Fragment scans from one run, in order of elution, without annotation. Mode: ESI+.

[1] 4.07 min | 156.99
moz = np.array([53.940, 60.987, 61.011, 63.003, 72.938, 74.938, 78.998, 92.949, 95.049, 97.008, 102.092, 106.992, 110.072, 113.964, 114.966, 115.964, 125.003, 126.955, 130.008, 133.950, 133.975, 148.018])
RelativeIntensity = np.array([44, 16, 25, 17, 32, 263, 187, 90, 18, 289, 37, 936, 28, 29, 25, 833, 999, 45, 19, 20, 127, 17])

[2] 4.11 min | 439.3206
moz = np.array([81.070, 95.086, 107.086, 109.101, 119.086, 121.101, 133.101, 145.101, 147.117, 159.117, 161.096, 161.132, 173.132, 175.148, 177.164, 187.148, 189.127, 189.163, 191.143, 201.164, 203.143, 203.180])
RelativeIntensity = np.array([314, 748, 514, 379, 688, 580, 597, 544, 449, 302, 594, 345, 320, 483, 597, 999, 587, 509, 287, 852, 645, 465])

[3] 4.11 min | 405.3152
moz = np.array([81.070, 95.086, 107.086, 109.101, 119.086, 121.101, 133.101, 143.086, 145.101, 157.101, 159.117, 171.117, 173.132, 183.117, 185.132, 187.148, 201.164, 213.164, 237.164, 239.179, 309.221, 405.315])
RelativeIntensity = np.array([228, 447, 370, 262, 432, 367, 223, 232, 623, 263, 375, 209, 202, 228, 197, 999, 207, 198, 502, 232, 313, 202])

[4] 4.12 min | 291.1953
moz = np.array([55.055, 67.055, 79.055, 81.070, 83.086, 91.055, 93.070, 95.086, 97.102, 105.070, 107.086, 109.101, 117.070, 119.086, 121.065, 125.096, 131.085, 135.080, 145.101, 147.080, 161.096, 273.184])
RelativeIntensity = np.array([456, 431, 515, 707, 232, 390, 323, 255, 552, 298, 440, 213, 340, 999, 269, 360, 423, 304, 489, 935, 224, 331])

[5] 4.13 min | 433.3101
moz = np.array([95.086, 105.070, 107.086, 109.102, 119.086, 133.101, 145.101, 147.117, 157.101, 159.117, 171.117, 173.133, 175.148, 187.148, 197.133, 199.148, 201.164, 211.148, 213.164, 239.179, 387.304, 433.310])
RelativeIntensity = np.array([530, 385, 519, 345, 836, 476, 533, 362, 583, 453, 562, 539, 503, 408, 599, 999, 366, 544, 374, 420, 620, 854])

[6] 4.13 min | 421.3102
moz = np.array([95.086, 107.086, 119.086, 121.101, 133.101, 145.101, 147.117, 157.101, 159.117, 161.133, 171.117, 173.133, 175.148, 177.164, 185.132, 187.148, 189.164, 199.148, 201.164, 213.164, 375.305, 421.310])
RelativeIntensity = np.array([244, 197, 484, 188, 149, 252, 159, 219, 217, 153, 188, 498, 379, 261, 271, 318, 217, 999, 224, 202, 224, 303])

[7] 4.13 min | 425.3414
moz = np.array([81.070, 95.086, 105.070, 107.086, 109.101, 119.086, 121.101, 133.101, 135.117, 145.101, 147.117, 149.132, 159.117, 163.148, 173.133, 175.148, 177.164, 187.148, 189.164, 191.180, 199.148, 203.179])
RelativeIntensity = np.array([467, 999, 267, 590, 594, 458, 628, 591, 378, 418, 394, 400, 491, 280, 271, 281, 555, 467, 473, 438, 251, 447])

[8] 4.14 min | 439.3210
moz = np.array([81.070, 95.086, 107.086, 109.102, 119.086, 121.101, 133.101, 145.101, 147.117, 149.133, 161.096, 161.132, 163.148, 173.133, 175.148, 177.164, 187.148, 189.128, 189.164, 201.164, 203.143, 203.180])
RelativeIntensity = np.array([346, 759, 596, 347, 846, 531, 611, 572, 466, 337, 573, 373, 345, 376, 574, 733, 968, 384, 611, 999, 717, 430])

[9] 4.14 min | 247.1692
moz = np.array([69.070, 93.070, 95.086, 105.070, 107.086, 109.101, 119.086, 121.101, 131.085, 133.101, 145.101, 147.117, 159.117, 161.133, 173.133, 177.091, 186.928, 201.164, 202.167, 203.180, 224.926, 247.168])
RelativeIntensity = np.array([53, 54, 72, 89, 81, 21, 118, 49, 90, 659, 144, 61, 140, 43, 91, 88, 24, 999, 131, 125, 84, 134])

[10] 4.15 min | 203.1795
moz = np.array([67.055, 69.070, 81.070, 84.960, 93.070, 95.086, 105.070, 107.086, 109.101, 119.086, 121.101, 123.117, 133.101, 135.117, 145.101, 147.117, 148.121, 161.133, 162.974, 175.148, 180.983, 203.179])
RelativeIntensity = np.array([49, 54, 201, 196, 108, 533, 220, 277, 367, 201, 178, 79, 370, 31, 40, 383, 37, 167, 44, 109, 48, 999])

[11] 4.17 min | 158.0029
moz = np.array([55.935, 72.938, 74.938, 76.934, 78.997, 88.969, 90.948, 97.008, 102.092, 106.992, 107.951, 114.972, 115.964, 117.935, 117.960, 125.003, 128.951, 130.008, 133.975, 135.945, 146.961, 153.956])
RelativeIntensity = np.array([176, 26, 57, 31, 198, 27, 41, 290, 50, 999, 36, 26, 177, 22, 105, 977, 242, 21, 29, 107, 57, 31])

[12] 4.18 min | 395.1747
moz = np.array([57.071, 81.070, 85.065, 95.086, 96.081, 98.097, 99.100, 182.154, 214.028, 276.080, 293.106, 294.090, 311.117, 312.119, 395.174])
RelativeIntensity = np.array([13, 17, 37, 13, 12, 999, 37, 150, 11, 11, 16, 14, 527, 38, 20])

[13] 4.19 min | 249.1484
moz = np.array([63.941, 63.945, 69.070, 81.070, 93.070, 95.086, 109.101, 113.023, 121.101, 123.117, 133.101, 137.059, 147.117, 161.132, 179.070, 189.127, 193.086, 203.938, 207.138, 226.954, 231.138, 249.148])
RelativeIntensity = np.array([143, 235, 148, 91, 104, 109, 117, 393, 341, 224, 86, 94, 347, 133, 437, 195, 86, 87, 902, 83, 137, 999])

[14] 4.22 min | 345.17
moz = np.array([57.070, 95.086, 119.085, 131.028, 133.101, 145.101, 183.175, 191.070, 226.216, 227.220, 239.888, 240.232, 241.235, 242.238, 313.107, 321.303, 345.167])
RelativeIntensity = np.array([23, 45, 28, 27, 27, 28, 29, 26, 999, 40, 25, 267, 749, 151, 34, 25, 89])

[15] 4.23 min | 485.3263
moz = np.array([95.086, 107.086, 109.102, 119.086, 121.101, 133.101, 145.101, 147.117, 173.132, 175.112, 187.148, 189.163, 201.127, 201.163, 203.180, 213.127, 215.143, 231.138, 241.195, 421.310, 467.316, 468.319])
RelativeIntensity = np.array([149, 155, 110, 211, 95, 156, 213, 114, 98, 97, 152, 104, 118, 252, 383, 155, 237, 266, 109, 112, 999, 229])

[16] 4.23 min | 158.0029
moz = np.array([55.935, 72.938, 74.938, 76.933, 78.998, 88.969, 90.948, 97.008, 102.092, 106.992, 107.951, 114.972, 115.964, 117.960, 125.003, 125.961, 128.951, 130.008, 133.975, 135.945, 146.961, 153.956])
RelativeIntensity = np.array([183, 31, 64, 37, 194, 30, 37, 300, 47, 999, 39, 24, 164, 97, 955, 22, 221, 24, 27, 107, 56, 32])

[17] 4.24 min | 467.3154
moz = np.array([95.050, 95.086, 107.086, 109.101, 119.086, 121.101, 133.101, 145.101, 147.117, 159.117, 173.132, 175.112, 177.127, 187.148, 189.164, 201.164, 203.179, 213.127, 215.143, 231.138, 241.195, 467.315])
RelativeIntensity = np.array([268, 389, 350, 280, 453, 268, 401, 572, 316, 287, 260, 254, 272, 296, 274, 506, 959, 456, 582, 639, 249, 999])

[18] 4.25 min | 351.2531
moz = np.array([67.055, 79.055, 81.070, 91.055, 93.070, 95.086, 105.070, 107.086, 109.101, 119.086, 121.101, 131.086, 133.101, 135.117, 145.101, 147.117, 149.132, 159.117, 161.132, 171.117, 241.195, 259.206])
RelativeIntensity = np.array([475, 410, 739, 410, 698, 591, 508, 682, 282, 860, 819, 286, 842, 841, 334, 905, 432, 358, 668, 275, 290, 999])

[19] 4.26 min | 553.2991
moz = np.array([63.933, 63.936, 76.051, 81.071, 126.891, 156.038, 185.042, 201.037, 203.053, 250.747, 259.079, 331.100, 373.150, 391.245, 411.113, 483.216, 553.297])
RelativeIntensity = np.array([213, 76, 22, 17, 16, 23, 68, 32, 40, 17, 81, 105, 18, 70, 19, 65, 999])

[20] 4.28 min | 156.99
moz = np.array([53.940, 61.011, 63.003, 63.914, 72.938, 74.938, 78.998, 92.949, 97.008, 102.092, 106.992, 110.072, 113.964, 114.965, 115.964, 116.973, 125.003, 126.956, 130.008, 133.950, 133.975, 148.018])
RelativeIntensity = np.array([26, 17, 16, 27, 28, 270, 174, 85, 306, 24, 934, 32, 29, 20, 880, 17, 999, 43, 19, 17, 153, 16])

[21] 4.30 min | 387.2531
moz = np.array([81.070, 95.086, 107.086, 109.102, 119.086, 121.101, 123.081, 135.080, 137.059, 145.101, 147.080, 151.075, 161.096, 177.164, 187.112, 227.143, 229.158, 239.180, 253.159, 257.189, 323.237, 369.243])
RelativeIntensity = np.array([293, 749, 339, 240, 216, 316, 291, 744, 402, 272, 292, 351, 999, 487, 286, 671, 441, 256, 278, 328, 722, 428])

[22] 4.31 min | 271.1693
moz = np.array([55.055, 57.034, 67.055, 79.055, 81.070, 104.071, 107.086, 117.070, 119.086, 135.080, 145.101, 147.081, 159.080, 160.084, 173.096, 185.096, 197.096, 199.111, 211.112, 215.143, 253.159, 271.169])
RelativeIntensity = np.array([29, 47, 42, 38, 32, 32, 29, 46, 41, 66, 47, 31, 999, 60, 80, 122, 35, 32, 54, 42, 46, 603])

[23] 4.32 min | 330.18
moz = np.array([67.054, 81.070, 90.953, 121.101, 173.133, 330.175])
RelativeIntensity = np.array([154, 150, 111, 124, 131, 999])

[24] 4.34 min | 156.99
moz = np.array([53.940, 60.987, 61.011, 63.003, 72.938, 73.938, 74.938, 78.997, 92.948, 97.008, 102.092, 106.992, 110.071, 113.964, 114.966, 115.964, 125.003, 126.955, 130.008, 133.950, 133.975, 148.018])
RelativeIntensity = np.array([26, 14, 11, 16, 27, 15, 265, 189, 81, 320, 27, 997, 28, 29, 19, 888, 999, 43, 23, 25, 142, 12])

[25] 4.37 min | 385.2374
moz = np.array([69.034, 83.049, 95.086, 105.070, 107.086, 109.102, 119.086, 123.080, 133.101, 135.080, 137.096, 145.101, 149.096, 159.116, 171.116, 183.117, 189.164, 199.148, 217.159, 255.174, 267.174, 339.231])
RelativeIntensity = np.array([72, 47, 60, 23, 46, 93, 64, 72, 58, 999, 146, 155, 27, 27, 51, 60, 43, 28, 67, 72, 81, 61])

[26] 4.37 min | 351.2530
moz = np.array([67.055, 79.055, 81.070, 91.055, 93.070, 95.086, 105.070, 107.086, 119.086, 121.101, 131.085, 133.101, 135.117, 145.101, 147.117, 149.132, 159.117, 161.132, 175.148, 185.133, 241.195, 259.205])
RelativeIntensity = np.array([462, 472, 677, 373, 876, 535, 569, 644, 776, 656, 304, 939, 735, 356, 857, 407, 394, 755, 300, 286, 410, 999])

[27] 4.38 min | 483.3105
moz = np.array([95.086, 107.086, 109.101, 119.086, 121.101, 133.101, 135.080, 145.101, 147.117, 149.096, 159.081, 171.117, 175.112, 187.112, 187.148, 189.127, 189.163, 201.127, 201.164, 203.179, 229.122, 241.195])
RelativeIntensity = np.array([628, 444, 288, 505, 275, 538, 363, 630, 348, 750, 366, 278, 360, 561, 406, 332, 297, 490, 579, 999, 319, 266])

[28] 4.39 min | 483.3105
moz = np.array([95.086, 107.086, 109.101, 119.086, 121.101, 133.101, 135.080, 145.101, 147.117, 149.096, 159.080, 171.117, 175.112, 187.112, 187.148, 189.127, 201.127, 201.164, 203.179, 204.183, 229.122, 241.195])
RelativeIntensity = np.array([708, 514, 324, 657, 314, 525, 430, 646, 411, 812, 423, 280, 402, 618, 442, 337, 477, 636, 999, 287, 305, 269])

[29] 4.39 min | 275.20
moz = np.array([55.055, 69.070, 81.070, 91.055, 93.070, 95.086, 105.070, 107.086, 109.101, 119.086, 121.101, 131.086, 133.101, 135.081, 145.101, 147.117, 157.101, 159.117, 171.117, 173.132, 257.190, 275.200])
RelativeIntensity = np.array([248, 277, 396, 411, 413, 502, 640, 459, 278, 839, 437, 429, 999, 334, 572, 828, 406, 645, 235, 809, 248, 872])

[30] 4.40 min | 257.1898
moz = np.array([95.086, 107.086, 119.086, 121.101, 131.086, 133.101, 135.081, 143.085, 145.101, 157.101, 159.117, 169.101, 171.117, 173.132, 183.117, 197.132, 199.148, 201.128, 213.164, 215.179, 239.179, 257.190])
RelativeIntensity = np.array([164, 158, 202, 999, 158, 161, 205, 142, 303, 367, 332, 145, 229, 464, 207, 224, 577, 142, 205, 209, 213, 677])

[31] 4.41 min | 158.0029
moz = np.array([55.935, 63.003, 72.938, 74.938, 76.934, 78.998, 88.969, 90.948, 97.008, 102.092, 106.992, 107.951, 114.972, 115.964, 117.960, 125.003, 128.951, 133.975, 135.945, 146.961, 153.956, 158.002])
RelativeIntensity = np.array([163, 20, 31, 81, 37, 199, 26, 37, 264, 41, 999, 29, 23, 193, 105, 922, 190, 26, 99, 55, 29, 21])

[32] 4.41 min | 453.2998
moz = np.array([95.086, 105.070, 107.086, 119.086, 121.101, 133.101, 135.081, 135.117, 145.101, 147.081, 147.117, 173.133, 175.112, 177.127, 187.148, 199.112, 201.127, 201.164, 203.180, 217.122, 241.195, 453.301])
RelativeIntensity = np.array([392, 269, 440, 519, 338, 436, 999, 290, 404, 267, 393, 409, 299, 302, 526, 371, 374, 727, 572, 576, 293, 526])

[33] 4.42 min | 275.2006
moz = np.array([55.055, 67.055, 79.055, 81.070, 93.070, 95.086, 105.070, 107.086, 109.101, 119.086, 121.101, 131.086, 133.101, 135.081, 135.117, 145.101, 147.117, 157.101, 159.117, 173.133, 235.169, 275.200])
RelativeIntensity = np.array([343, 327, 422, 481, 714, 529, 749, 565, 349, 811, 648, 368, 805, 287, 343, 395, 567, 352, 525, 688, 999, 588])

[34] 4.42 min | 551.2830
moz = np.array([65.965, 97.949, 101.870, 119.919, 153.033, 193.954, 259.082, 303.860, 355.153, 389.228, 551.282])
RelativeIntensity = np.array([91, 22, 25, 24, 21, 23, 30, 26, 25, 132, 999])

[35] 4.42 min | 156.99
moz = np.array([53.940, 60.987, 63.003, 72.938, 74.938, 78.998, 92.948, 97.008, 102.092, 106.992, 110.072, 113.964, 114.966, 115.964, 116.973, 125.003, 126.955, 130.008, 133.950, 133.975, 142.078, 148.018])
RelativeIntensity = np.array([29, 16, 16, 23, 280, 174, 79, 314, 23, 928, 25, 23, 19, 876, 16, 999, 43, 22, 21, 147, 22, 14])

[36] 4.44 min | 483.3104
moz = np.array([95.086, 107.086, 119.086, 133.101, 135.080, 145.101, 147.117, 149.096, 159.080, 173.096, 173.132, 175.112, 187.112, 187.148, 189.127, 189.164, 201.127, 201.164, 203.179, 205.122, 229.122, 241.195])
RelativeIntensity = np.array([281, 199, 362, 276, 246, 256, 228, 532, 353, 208, 183, 228, 586, 326, 212, 254, 314, 471, 999, 221, 321, 221])

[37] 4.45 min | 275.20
moz = np.array([55.055, 63.984, 67.055, 69.070, 79.055, 81.070, 91.055, 93.070, 95.086, 105.070, 107.086, 109.102, 119.085, 121.101, 131.086, 133.101, 145.101, 147.117, 159.117, 173.132, 257.189, 275.200])
RelativeIntensity = np.array([278, 644, 238, 284, 242, 380, 418, 377, 282, 707, 338, 219, 778, 262, 288, 806, 411, 685, 266, 213, 248, 999])

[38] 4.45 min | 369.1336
moz = np.array([135.044, 135.080, 136.051, 151.075, 160.052, 161.059, 163.039, 163.076, 173.060, 184.189, 185.060, 191.070, 203.070, 302.093, 303.100, 308.102, 318.086, 319.097, 320.104, 321.109, 333.111, 350.323])
RelativeIntensity = np.array([999, 162, 63, 422, 149, 162, 112, 109, 127, 104, 156, 373, 292, 122, 114, 92, 134, 117, 812, 114, 170, 123])

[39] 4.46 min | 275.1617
moz = np.array([55.055, 67.055, 69.070, 79.055, 81.070, 91.055, 93.070, 95.086, 105.070, 107.086, 109.101, 119.086, 121.101, 131.085, 133.101, 135.080, 145.101, 147.117, 159.117, 161.132, 173.132, 275.165])
RelativeIntensity = np.array([251, 380, 251, 230, 626, 486, 382, 345, 954, 420, 229, 991, 319, 362, 999, 267, 420, 972, 470, 313, 317, 479])

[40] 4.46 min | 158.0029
moz = np.array([55.935, 72.938, 74.938, 76.933, 78.998, 88.969, 90.948, 92.948, 97.008, 102.092, 106.992, 107.951, 114.972, 115.964, 117.960, 125.003, 128.951, 133.974, 135.945, 146.961, 153.956, 158.003])
RelativeIntensity = np.array([154, 25, 76, 34, 193, 27, 29, 21, 287, 44, 999, 29, 22, 182, 104, 956, 199, 30, 97, 51, 30, 23])

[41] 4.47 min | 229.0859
moz = np.array([57.034, 67.055, 81.071, 83.086, 95.086, 109.102, 144.948, 159.044, 173.060, 175.039, 176.043, 183.081, 187.039, 187.075, 188.042, 189.055, 196.933, 201.054, 201.090, 211.076, 214.063, 229.086])
RelativeIntensity = np.array([12, 70, 11, 13, 15, 78, 11, 149, 41, 464, 32, 13, 344, 88, 12, 13, 13, 116, 15, 35, 15, 999])

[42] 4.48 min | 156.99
moz = np.array([53.940, 60.987, 61.011, 63.003, 72.938, 73.938, 74.938, 78.998, 92.948, 97.008, 102.091, 106.992, 110.072, 113.964, 114.966, 115.964, 125.003, 126.956, 130.008, 133.950, 133.975, 148.019])
RelativeIntensity = np.array([23, 16, 13, 19, 23, 12, 275, 171, 97, 312, 23, 906, 28, 23, 16, 935, 999, 33, 19, 23, 165, 22])

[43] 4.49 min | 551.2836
moz = np.array([93.070, 108.018, 389.228, 443.192, 551.283])
RelativeIntensity = np.array([38, 30, 74, 41, 999])

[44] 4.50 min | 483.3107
moz = np.array([95.086, 107.086, 119.086, 121.102, 131.086, 133.101, 135.081, 145.101, 147.117, 159.117, 161.096, 171.117, 173.096, 175.112, 175.148, 185.132, 187.148, 189.164, 201.164, 203.179, 213.128, 231.138])
RelativeIntensity = np.array([547, 386, 683, 336, 389, 572, 313, 565, 486, 437, 786, 437, 999, 461, 364, 411, 606, 454, 696, 910, 378, 334])

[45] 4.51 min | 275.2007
moz = np.array([55.055, 67.055, 69.071, 71.086, 81.070, 91.055, 93.070, 95.086, 99.081, 105.070, 107.086, 119.086, 121.101, 131.086, 133.101, 145.101, 147.117, 159.117, 161.096, 161.133, 257.190, 275.201])
RelativeIntensity = np.array([228, 214, 185, 314, 336, 373, 276, 337, 151, 564, 280, 671, 193, 325, 724, 326, 690, 478, 212, 168, 230, 999])

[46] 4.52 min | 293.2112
moz = np.array([55.055, 67.055, 69.070, 71.086, 81.071, 83.086, 91.055, 93.070, 95.049, 95.086, 99.081, 105.070, 107.086, 109.102, 119.086, 133.101, 145.101, 151.112, 159.117, 161.096, 177.127, 275.201])
RelativeIntensity = np.array([293, 287, 242, 625, 402, 270, 243, 446, 272, 472, 285, 258, 444, 246, 269, 378, 246, 999, 246, 371, 450, 238])

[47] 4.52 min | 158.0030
moz = np.array([55.935, 64.026, 72.938, 74.938, 76.933, 78.998, 88.969, 90.948, 92.948, 97.008, 102.092, 106.992, 107.951, 115.964, 117.960, 125.003, 128.951, 133.975, 135.945, 146.961, 153.956, 158.003])
RelativeIntensity = np.array([139, 24, 23, 79, 41, 197, 25, 31, 23, 273, 33, 999, 28, 209, 117, 921, 181, 31, 93, 46, 29, 24])

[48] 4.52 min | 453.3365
moz = np.array([81.070, 93.070, 95.086, 105.070, 107.086, 109.101, 119.086, 121.101, 133.101, 135.117, 145.101, 147.117, 159.117, 161.132, 173.132, 175.148, 187.148, 189.164, 201.164, 213.164, 215.179, 219.174])
RelativeIntensity = np.array([271, 243, 512, 291, 525, 376, 518, 471, 448, 296, 431, 238, 425, 254, 306, 329, 482, 789, 999, 294, 326, 245])

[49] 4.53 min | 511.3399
moz = np.array([81.070, 142.122, 154.159, 211.779, 372.163, 467.295, 467.350, 468.354, 511.339])
RelativeIntensity = np.array([16, 15, 15, 12, 15, 14, 505, 76, 999])

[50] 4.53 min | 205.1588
moz = np.array([81.070, 83.050, 93.070, 95.086, 105.070, 107.086, 113.964, 119.086, 121.101, 123.117, 131.086, 133.101, 135.117, 145.101, 147.117, 159.117, 173.133, 175.148, 176.152, 177.164, 187.148, 205.159])
RelativeIntensity = np.array([646, 290, 129, 368, 493, 301, 170, 360, 327, 992, 381, 220, 110, 837, 218, 205, 425, 999, 139, 145, 510, 675])

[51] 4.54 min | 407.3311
moz = np.array([81.070, 95.086, 105.070, 107.086, 109.102, 119.086, 121.101, 123.117, 133.101, 135.117, 145.101, 149.133, 159.117, 173.133, 175.148, 187.148, 189.164, 199.148, 201.164, 213.164, 215.180, 407.331])
RelativeIntensity = np.array([258, 497, 240, 433, 354, 338, 405, 210, 292, 200, 345, 217, 225, 356, 221, 999, 222, 189, 246, 479, 304, 228])

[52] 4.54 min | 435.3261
moz = np.array([81.070, 93.070, 95.086, 107.086, 109.101, 119.086, 121.101, 133.101, 145.101, 147.117, 159.117, 171.117, 173.133, 175.148, 187.148, 189.164, 199.148, 201.164, 213.164, 215.179, 389.321, 435.326])
RelativeIntensity = np.array([299, 273, 600, 617, 389, 683, 390, 485, 463, 327, 766, 347, 528, 619, 513, 524, 433, 999, 614, 347, 348, 326])

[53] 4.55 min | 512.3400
moz = np.array([67.055, 147.116, 150.016, 175.147, 362.749, 408.065, 467.350, 468.353, 469.355, 508.681, 512.343])
RelativeIntensity = np.array([9, 13, 11, 13, 15, 11, 190, 164, 17, 12, 999])

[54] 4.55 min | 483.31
moz = np.array([95.086, 107.086, 109.101, 119.086, 121.101, 133.101, 135.117, 145.101, 147.117, 159.117, 161.096, 173.096, 175.148, 177.128, 187.148, 189.128, 189.164, 201.164, 203.143, 203.179, 205.122, 231.138])
RelativeIntensity = np.array([683, 618, 349, 813, 392, 999, 469, 450, 422, 457, 733, 337, 602, 417, 827, 493, 921, 610, 424, 539, 503, 500])

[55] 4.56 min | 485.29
moz = np.array([95.086, 107.086, 109.102, 119.086, 121.101, 131.086, 133.101, 135.117, 145.101, 147.117, 159.117, 161.096, 173.096, 185.132, 187.112, 187.148, 189.164, 191.107, 201.164, 215.107, 361.253, 379.263])
RelativeIntensity = np.array([594, 517, 394, 679, 568, 562, 592, 381, 734, 391, 592, 429, 531, 410, 486, 999, 663, 515, 627, 580, 430, 699])

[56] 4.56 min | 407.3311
moz = np.array([81.070, 93.070, 95.086, 105.070, 107.086, 109.101, 119.086, 121.101, 123.117, 133.101, 135.117, 145.101, 147.117, 149.132, 159.117, 173.133, 175.148, 187.148, 189.164, 201.164, 213.164, 215.179])
RelativeIntensity = np.array([335, 260, 676, 312, 585, 534, 570, 576, 275, 418, 289, 419, 261, 247, 292, 382, 285, 999, 234, 294, 359, 294])

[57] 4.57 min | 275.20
moz = np.array([55.055, 67.055, 69.070, 79.055, 81.071, 91.055, 93.070, 95.086, 105.070, 107.086, 109.101, 119.086, 121.101, 131.085, 133.101, 145.101, 147.117, 149.096, 159.117, 161.132, 229.196, 275.200])
RelativeIntensity = np.array([260, 340, 328, 208, 415, 478, 602, 466, 983, 383, 231, 952, 324, 285, 999, 465, 913, 213, 366, 281, 222, 962])

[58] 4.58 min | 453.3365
moz = np.array([64.030, 81.070, 95.086, 105.070, 107.086, 109.101, 119.086, 121.101, 123.117, 133.101, 135.117, 145.101, 147.117, 159.117, 161.132, 173.132, 175.148, 187.148, 189.164, 201.163, 213.164, 215.179])
RelativeIntensity = np.array([653, 317, 999, 395, 967, 564, 918, 700, 319, 729, 450, 670, 397, 746, 345, 432, 419, 563, 829, 839, 405, 552])

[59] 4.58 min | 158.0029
moz = np.array([55.935, 63.003, 72.938, 74.938, 76.934, 78.998, 88.969, 90.948, 92.949, 97.008, 102.092, 106.992, 107.951, 115.964, 117.960, 125.003, 128.951, 133.975, 135.945, 146.961, 153.956, 158.003])
RelativeIntensity = np.array([154, 24, 26, 82, 39, 194, 25, 39, 19, 310, 49, 999, 29, 194, 129, 996, 188, 31, 100, 48, 31, 20])

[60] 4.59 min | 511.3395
moz = np.array([95.086, 374.713, 467.350, 511.339])
RelativeIntensity = np.array([18, 12, 57, 999])

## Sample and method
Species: Euphorbiaceae
MS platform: Q-Exactive Plus
Preparation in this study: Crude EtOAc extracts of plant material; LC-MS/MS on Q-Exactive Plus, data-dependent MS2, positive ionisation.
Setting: New Caledonia
Method: Q-Exactive Plus, ddMS2, positive mode
Extract: ethyl acetate
Material: plant crude extract
Title: New Caledonian Euphorbiaceae part2
